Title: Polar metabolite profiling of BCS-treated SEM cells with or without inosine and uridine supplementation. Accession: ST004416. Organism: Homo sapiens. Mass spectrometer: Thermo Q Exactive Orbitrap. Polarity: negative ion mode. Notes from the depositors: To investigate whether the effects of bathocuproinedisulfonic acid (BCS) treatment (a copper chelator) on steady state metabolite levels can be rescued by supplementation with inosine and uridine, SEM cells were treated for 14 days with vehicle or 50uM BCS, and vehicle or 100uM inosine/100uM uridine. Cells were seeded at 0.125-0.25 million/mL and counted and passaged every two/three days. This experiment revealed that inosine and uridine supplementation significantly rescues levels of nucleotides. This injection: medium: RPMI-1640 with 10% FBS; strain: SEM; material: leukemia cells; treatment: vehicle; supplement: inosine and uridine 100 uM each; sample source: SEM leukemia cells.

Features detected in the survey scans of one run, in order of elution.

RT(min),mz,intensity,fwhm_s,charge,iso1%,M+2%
12.01,505.931,7.2e4,9,-,-,-
12.03,461.057,5.8e5,17,1,26,-
12.03,214.986,3.5e5,42,-,-,-
12.03,393.050,8.3e4,8,-,-,-
12.03,153.984,8.1e4,12,-,-,-
12.03,136.005,7.5e4,8,-,-,-
12.03,293.051,6.9e4,12,-,-,-
12.05,156.005,1.4e5,19,-,-,-
12.05,121.042,7.1e4,19,-,-,-
12.07,259.046,3.6e5,20,-,-,-
12.07,383.046,2.6e5,20,-,-,-
12.07,251.041,1.2e5,11,-,-,-
12.07,94.996,1.2e5,7,-,-,-
12.07,153.021,7.6e4,57,-,-,-
12.07,260.993,7.2e4,127,-,-,-
12.09,198.009,2.5e5,9,-,-,-
12.09,184.980,1.6e5,7,-,-,-
12.09,307.031,1.5e5,13,-,-,-
12.09,151.982,1.1e5,42,-,-,-
12.09,231.015,1.0e5,12,-,-,-
12.09,431.047,9.2e4,34,-,-,-
12.09,236.998,7.9e4,12,-,-,-
12.11,112.990,3.1e5,25,-,-,-
12.11,148.035,1.0e5,8,-,-,-
12.11,177.041,9.2e4,13,-,-,-
12.11,174.938,7.5e4,8,-,-,-
12.11,402.011,6.6e4,17,-,-,-
12.11,166.045,5.1e4,10,-,-,-
12.13,449.057,1.6e5,30,-,-,-
12.13,479.068,1.3e5,37,-,-,-
12.13,205.161,1.1e5,98,-,-,-
12.13,193.009,8.3e4,74,-,-,-
12.13,168.014,8.0e4,32,-,-,-
12.13,335.062,7.7e4,20,-,-,-
12.15,261.025,3.1e5,24,-,-,-
12.15,198.065,1.4e5,16,-,-,-
12.15,210.973,8.4e4,6,-,-,-
12.15,129.040,8.4e4,48,-,-,-
12.15,247.987,8.1e4,14,-,-,-
12.15,213.079,6.4e4,14,-,-,-
